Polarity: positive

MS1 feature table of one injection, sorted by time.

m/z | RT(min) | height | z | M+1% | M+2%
142.995 | 15.19 | 3.2e1 | - | - | -
504.468 | 15.19 | 1.2e1 | - | - | -
612.534 | 15.19 | 1.0e1 | - | - | -
256.919 | 15.20 | 2.7e1 | - | - | -
512.512 | 15.20 | 2.1e1 | - | - | -
546.495 | 15.20 | 2.0e1 | - | - | -
125.970 | 15.20 | 1.1e1 | - | - | -
470.455 | 15.20 | 1.0e1 | - | - | -
528.567 | 15.20 | 1.0e1 | - | - | -
726.659 | 15.20 | 7.1e0 | - | - | -
608.613 | 15.20 | 2.6e1 | - | - | -
674.648 | 15.20 | 1.8e1 | - | - | -
302.905 | 15.20 | 1.7e1 | - | - | -
664.662 | 15.20 | 1.6e1 | - | - | -
207.014 | 15.20 | 7.1e0 | - | - | -
101.012 | 15.21 | 3.0e1 | - | - | -
534.501 | 15.21 | 2.8e1 | - | - | -
113.967 | 15.21 | 1.7e1 | - | - | -
636.644 | 15.21 | 1.6e1 | - | - | -
136.025 | 15.21 | 1.0e1 | - | - | -
341.908 | 15.21 | 8.1e0 | - | - | -
347.325 | 15.21 | 5.1e0 | - | - | -
524.526 | 15.22 | 3.9e1 | - | - | -
508.480 | 15.22 | 2.9e1 | - | - | -
158.991 | 15.22 | 1.1e1 | - | - | -
679.681 | 15.22 | 1.0e1 | - | - | -
504.445 | 15.22 | 9.1e0 | - | - | -
215.126 | 15.22 | 5.1e0 | - | - | -
566.567 | 15.23 | 2.7e1 | - | - | -
507.275 | 15.23 | 2.6e1 | - | - | -
549.530 | 15.23 | 2.1e1 | - | - | -
521.489 | 15.23 | 1.0e1 | - | - | -
472.492 | 15.23 | 9.1e0 | - | - | -
715.184 | 15.24 | 1.8e1 | - | - | -
167.988 | 15.24 | 1.5e1 | - | - | -
536.511 | 15.25 | 3.8e1 | - | - | -
676.679 | 15.25 | 1.9e1 | - | - | -
156.999 | 15.25 | 1.4e1 | - | - | -
527.534 | 15.25 | 9.1e0 | - | - | -
534.510 | 15.26 | 3.9e1 | - | - | -
542.549 | 15.26 | 1.6e1 | - | - | -
470.478 | 15.26 | 1.1e1 | - | - | -
609.605 | 15.26 | 2.2e1 | - | - | -
140.960 | 15.26 | 1.6e1 | - | - | -
113.519 | 15.26 | 1.4e1 | - | - | -
648.642 | 15.27 | 2.8e1 | - | - | -
660.644 | 15.27 | 2.2e1 | - | - | -
506.485 | 15.27 | 2.1e1 | - | - | -
313.275 | 15.27 | 2.0e1 | - | - | -
101.969 | 15.27 | 1.4e1 | - | - | -
564.547 | 15.28 | 4.3e1 | - | - | -
520.481 | 15.28 | 2.6e1 | - | - | -
665.702 | 15.28 | 9.7e0 | - | - | -
487.381 | 15.28 | 7.1e0 | - | - | -
624.631 | 15.29 | 1.9e1 | - | - | -
594.603 | 15.30 | 3.4e1 | - | - | -
532.478 | 15.30 | 2.2e1 | - | - | -
561.506 | 15.30 | 1.5e1 | - | - | -
456.461 | 15.30 | 1.2e1 | - | - | -
512.519 | 15.31 | 2.8e1 | - | - | -
662.658 | 15.31 | 2.5e1 | - | - | -
514.531 | 15.31 | 1.5e1 | - | - | -
185.993 | 15.31 | 1.3e1 | - | - | -
137.963 | 15.31 | 1.1e1 | - | - | -
713.621 | 15.31 | 8.1e0 | - | - | -
510.500 | 15.31 | 3.6e1 | - | - | -
498.501 | 15.31 | 2.3e1 | - | - | -
313.906 | 15.31 | 2.1e1 | - | - | -
553.547 | 15.31 | 1.9e1 | - | - | -
573.529 | 15.31 | 1.9e1 | - | - | -
583.611 | 15.31 | 1.3e1 | - | - | -
124.964 | 15.31 | 1.3e1 | - | - | -
578.570 | 15.32 | 3.9e1 | - | - | -
496.491 | 15.32 | 2.9e1 | - | - | -
538.524 | 15.33 | 3.6e1 | - | - | -
622.613 | 15.33 | 3.1e1 | - | - | -
110.024 | 15.33 | 1.8e1 | - | - | -
581.570 | 15.33 | 1.5e1 | - | - | -
714.671 | 15.33 | 1.1e1 | - | - | -
585.479 | 15.33 | 7.1e0 | - | - | -
138.982 | 15.34 | 3.1e1 | - | - | -
284.917 | 15.34 | 3.0e1 | - | - | -
551.518 | 15.34 | 1.8e1 | - | - | -
103.960 | 15.34 | 1.7e1 | - | - | -
102.089 | 15.34 | 1.0e1 | - | - | -
422.367 | 15.34 | 9.1e0 | - | - | -
493.456 | 15.34 | 7.1e0 | - | - | -
592.574 | 15.35 | 3.4e1 | - | - | -
560.527 | 15.35 | 3.0e1 | - | - | -
636.634 | 15.35 | 3.0e1 | - | - | -
565.543 | 15.35 | 2.4e1 | - | - | -
602.563 | 15.35 | 2.3e1 | - | - | -
648.651 | 15.35 | 2.1e1 | - | - | -
630.591 | 15.35 | 2.0e1 | - | - | -
102.130 | 15.35 | 2.0e1 | - | - | -
507.287 | 15.35 | 2.0e1 | - | - | -
497.489 | 15.35 | 1.3e1 | - | - | -
526.427 | 15.35 | 1.1e1 | - | - | -
111.282 | 15.35 | 1.0e1 | - | - | -
113.523 | 15.35 | 9.1e0 | - | - | -
